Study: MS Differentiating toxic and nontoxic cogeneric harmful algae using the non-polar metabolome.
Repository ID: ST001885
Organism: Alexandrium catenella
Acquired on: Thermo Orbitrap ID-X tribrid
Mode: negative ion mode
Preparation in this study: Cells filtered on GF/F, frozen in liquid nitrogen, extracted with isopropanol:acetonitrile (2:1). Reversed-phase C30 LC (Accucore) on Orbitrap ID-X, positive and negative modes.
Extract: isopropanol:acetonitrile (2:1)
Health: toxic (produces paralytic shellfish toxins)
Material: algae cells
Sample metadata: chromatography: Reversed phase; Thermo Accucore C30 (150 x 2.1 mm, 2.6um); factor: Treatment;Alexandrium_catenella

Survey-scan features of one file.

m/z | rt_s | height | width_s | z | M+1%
581.022 | 340 | 7.9e4 | 12 | - | -
981.524 | 340 | 4.0e5 | 6 | 1 | 85
986.558 | 340 | 2.9e5 | 4 | 1 | 79
1204.977 | 340 | 2.9e5 | 5 | - | -
1047.547 | 340 | 2.3e5 | 4 | 1 | 103
1230.976 | 340 | 1.6e5 | 4 | - | -
601.460 | 340 | 1.6e5 | 4 | 1 | 43
1353.831 | 340 | 1.4e5 | 4 | 1 | 77
1091.992 | 340 | 1.4e5 | 4 | 1 | 103
1177.981 | 340 | 1.2e5 | 3 | 1 | 89
241.218 | 340 | 1.1e5 | 3 | - | -
440.998 | 340 | 9.4e4 | 19 | - | -
180.973 | 340 | 8.6e4 | 9 | - | -
998.697 | 340 | 8.5e4 | 3 | - | -
303.007 | 340 | 8.5e4 | 13 | - | -
683.491 | 340 | 8.2e4 | 4 | - | -
383.014 | 340 | 8.2e4 | 8 | - | -
1079.683 | 340 | 8.1e4 | 4 | 1 | 86
949.678 | 340 | 8.1e4 | 3 | - | -
293.176 | 341 | 4.7e5 | 10 | - | -
1161.820 | 341 | 3.1e5 | 5 | 1 | 71
975.944 | 341 | 2.0e5 | 4 | 1 | 69
847.538 | 341 | 2.0e5 | 4 | 1 | 81
971.566 | 341 | 1.8e5 | 6 | - | -
648.521 | 341 | 1.0e5 | 3 | - | -
664.552 | 341 | 9.7e4 | 3 | - | -
1156.651 | 341 | 8.5e4 | 5 | 1 | 77
529.031 | 341 | 8.3e4 | 16 | - | -
467.448 | 341 | 8.0e4 | 19 | - | -
861.610 | 341 | 7.9e4 | 4 | - | -
971.666 | 341 | 3.9e5 | 5 | 1 | 58
745.578 | 341 | 3.4e5 | 3 | 1 | 42
945.650 | 341 | 1.6e5 | 7 | - | -
397.889 | 341 | 1.5e5 | 11 | - | -
1086.784 | 341 | 1.2e5 | 6 | 1 | 70
451.002 | 341 | 9.8e4 | 15 | - | -
1054.581 | 341 | 8.9e4 | 4 | 1 | 100
691.515 | 341 | 8.9e4 | 4 | - | -
405.071 | 341 | 8.1e4 | 22 | - | -
1018.530 | 342 | 4.2e5 | 4 | 1 | 79
